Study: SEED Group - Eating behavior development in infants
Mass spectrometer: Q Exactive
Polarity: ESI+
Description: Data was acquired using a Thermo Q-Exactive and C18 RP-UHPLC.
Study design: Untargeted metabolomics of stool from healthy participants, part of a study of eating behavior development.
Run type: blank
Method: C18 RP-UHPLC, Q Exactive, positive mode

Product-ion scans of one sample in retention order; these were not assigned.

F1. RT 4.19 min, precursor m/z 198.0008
strong (>30%): 125.003 174.985 198.001
medium (5-30%): 84.960 97.008 106.992 156.974 158.003 176.013
weak (<5%): 117.040 135.050 175.956 179.990

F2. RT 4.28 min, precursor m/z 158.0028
strong (>30%): 97.008 106.992 125.002
medium (5-30%): 78.997

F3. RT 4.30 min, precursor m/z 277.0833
strong (>30%): 213.922 234.952 235.951 236.949
medium (5-30%): 56.965 84.960 158.928 176.938 183.912 197.012 204.933 222.944 231.933 232.928 236.921 248.940 250.937 251.911 257.967 258.968 259.965 260.164 265.911
weak (<5%): 57.070 58.961 71.086 95.085 123.116 133.066 173.004 186.922 189.045 201.922 207.052 213.079 253.964

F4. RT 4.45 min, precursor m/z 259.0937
strong (>30%): 259.093
medium (5-30%): 84.960 230.930 234.952 235.951 236.921 236.949 254.931
weak (<5%): 56.965 57.070 58.066 88.952 142.159 158.928 162.920 172.953 176.939 180.931 186.922 190.915 198.941 204.933 208.927 208.954 213.206 217.098 218.911 221.925 222.944 226.936 235.926 242.922 248.939 254.959

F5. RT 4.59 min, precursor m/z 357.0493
strong (>30%): 91.057
medium (5-30%): 73.047 90.977 220.935 324.988 342.997
weak (<5%): 92.057 93.037 155.032 288.922

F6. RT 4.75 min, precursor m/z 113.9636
strong (>30%): 71.029
medium (5-30%): 72.937 80.035 100.024
weak (<5%): 62.024 70.029 84.960 90.948

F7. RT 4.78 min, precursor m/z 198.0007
strong (>30%): 125.003 174.985 198.001
medium (5-30%): 84.960 97.008 106.992 156.974 158.003 175.955 176.013
weak (<5%): 56.965 163.963 179.991 184.960

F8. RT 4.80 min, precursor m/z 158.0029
strong (>30%): 97.008 106.992 125.002
medium (5-30%): 78.997
weak (<5%): 102.091 112.112

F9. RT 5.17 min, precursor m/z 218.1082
strong (>30%): 200.128 218.108
medium (5-30%): 56.965 84.960 105.033 149.012 154.942 172.953 180.932 190.963 197.012 199.997 200.946
weak (<5%): 57.070 70.065 102.970 172.076 177.007 177.103 190.086 191.941 194.945 200.164 201.132 208.927 215.021

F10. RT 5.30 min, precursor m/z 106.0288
strong (>30%): 56.965 64.955 83.013
medium (5-30%): 64.928 75.010 84.015 84.960 92.018 93.020 97.008
weak (<5%): 88.076

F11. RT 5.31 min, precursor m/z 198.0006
strong (>30%): 106.992 125.002 158.003 174.985 198.001
medium (5-30%): 56.965 84.960 97.008 105.033 152.107 156.974 163.963 170.118 175.955 176.013 184.961
weak (<5%): 57.070

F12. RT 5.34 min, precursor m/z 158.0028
strong (>30%): 97.008 106.992 125.003
medium (5-30%): 78.997 112.112
weak (<5%): 84.960 102.091

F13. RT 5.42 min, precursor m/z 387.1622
strong (>30%): 172.943 190.953 323.119 341.131
medium (5-30%): 56.965 89.060 133.086 136.921 154.932 342.134 346.899 359.141
weak (<5%): 305.107 318.904 331.130 364.146 364.909

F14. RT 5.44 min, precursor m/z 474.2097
strong (>30%): 405.162
medium (5-30%): 387.151 406.165 423.172 428.177
weak (<5%): 232.928 410.168

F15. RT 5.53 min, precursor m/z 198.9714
strong (>30%): 106.992 125.002 158.003
medium (5-30%): 74.097 84.960 97.008 174.985 175.956 176.013 176.981
weak (<5%): 78.997 100.076 102.970 128.951 163.963 166.950 181.098 184.961

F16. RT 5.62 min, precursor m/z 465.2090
strong (>30%): 419.178
medium (5-30%): 227.201 401.168 420.180 437.189 442.193 460.205

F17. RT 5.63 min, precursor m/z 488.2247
strong (>30%): 419.178
medium (5-30%): 401.167 420.181 424.183 437.188 442.194
weak (<5%): 365.142

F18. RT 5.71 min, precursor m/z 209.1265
strong (>30%): 84.960 143.997
medium (5-30%): 102.970 105.034 120.981 125.986 186.965 209.126
weak (<5%): 85.963 145.001 162.007 184.969

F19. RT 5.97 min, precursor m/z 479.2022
strong (>30%): 479.202
medium (5-30%): 404.852 415.181 433.190 437.190 438.192
weak (<5%): 61.056 132.885 151.889 331.215 375.242 451.057 456.200

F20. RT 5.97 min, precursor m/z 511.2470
strong (>30%): 511.249
medium (5-30%): 70.010 76.979 84.081 89.060 98.043 113.864 134.055 212.255 227.200 311.148 432.896 479.222

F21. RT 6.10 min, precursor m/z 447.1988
strong (>30%): 401.167 419.177
medium (5-30%): 365.146 383.156 402.170
weak (<5%): 420.183

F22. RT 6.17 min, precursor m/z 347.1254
strong (>30%): 347.126
medium (5-30%): 81.070 300.885
weak (<5%): 57.070 80.948 89.060 95.085 123.116 133.065 230.205 233.930 252.827 297.159

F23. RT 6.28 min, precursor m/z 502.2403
strong (>30%): 415.183 433.193
medium (5-30%): 397.170 434.197 451.205 456.208
weak (<5%): 379.159 416.188 438.198

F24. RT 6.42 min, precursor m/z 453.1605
strong (>30%): 453.159
medium (5-30%): 385.179
weak (<5%): 61.970 171.137 232.927 282.904 300.917 405.691

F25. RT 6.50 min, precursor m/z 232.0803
strong (>30%): 84.960 105.034 197.012
medium (5-30%): 56.965 158.928 175.956 176.938 184.961 198.083 203.934 204.933 215.023
weak (<5%): 72.081 75.044 86.096 95.049 102.971 157.044 161.958 163.075 166.951 176.953 177.952 179.003 208.956 212.940 214.144 217.932 226.939

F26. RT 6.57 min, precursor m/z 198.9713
strong (>30%): 106.992 125.003 158.003
medium (5-30%): 74.097 84.960 97.008 100.076 128.951 163.963 175.956 176.013
weak (<5%): 70.065 83.085 90.977 112.076 158.154 174.985 176.981 181.098

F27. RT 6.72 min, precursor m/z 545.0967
strong (>30%): 545.096
medium (5-30%): 88.948 89.060 180.053 535.239

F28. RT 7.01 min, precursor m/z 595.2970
strong (>30%): 549.268 567.278
medium (5-30%): 89.060 287.035 305.045 383.979 475.191
weak (<5%): 238.244

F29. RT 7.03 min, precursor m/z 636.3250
strong (>30%): 549.264 567.276
medium (5-30%): 89.060 184.073 287.035 305.045 419.127 475.192 568.277 590.289
weak (<5%): 348.309 373.739 550.264

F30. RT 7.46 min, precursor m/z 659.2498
strong (>30%): 659.249
medium (5-30%): 89.060 227.201 280.338 487.458 493.202 604.206

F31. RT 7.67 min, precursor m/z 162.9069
strong (>30%): 105.033
medium (5-30%): 79.061 89.864 113.964 119.018 131.975

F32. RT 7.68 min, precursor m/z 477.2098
strong (>30%): 89.060 477.209
medium (5-30%): 98.984 105.078 106.147 133.086 200.996 313.274 322.109 435.010
weak (<5%): 53.055

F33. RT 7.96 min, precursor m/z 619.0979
strong (>30%): 619.099
medium (5-30%): 57.070 57.892 59.050 101.059 130.046 133.086 213.112 252.942

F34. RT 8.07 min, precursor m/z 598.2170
strong (>30%): 73.047 91.057 149.060 167.056 355.069 418.995
medium (5-30%): 89.060 105.034 149.046 285.009 299.060 371.104 400.983 489.060 563.369 563.878
weak (<5%): 90.900 227.083 227.200 303.683 356.071

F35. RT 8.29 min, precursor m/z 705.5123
strong (>30%): 184.073 705.511
medium (5-30%): 86.097
weak (<5%): 61.933 89.060 99.064 210.795 260.865 473.017 648.427

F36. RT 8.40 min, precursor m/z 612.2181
strong (>30%): 299.061
medium (5-30%): 73.047 89.060 91.057 149.045 167.056 223.064 225.041 281.050 283.030 297.082 300.063 355.070 357.677 396.216 511.456 572.209
weak (<5%): 86.897

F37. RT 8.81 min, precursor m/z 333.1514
strong (>30%): 129.987 333.152
medium (5-30%): 62.982 75.901 90.977 128.954 129.899 147.922 149.060 227.201 245.226 283.756

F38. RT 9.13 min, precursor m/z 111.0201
strong (>30%): 87.004
medium (5-30%): 70.065 88.004 96.009 97.009
weak (<5%): 69.045 77.999 83.049 89.002

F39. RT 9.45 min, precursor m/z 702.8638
strong (>30%): 90.977 158.964 226.952
medium (5-30%): 59.050 362.928
weak (<5%): 87.041 392.481 621.428
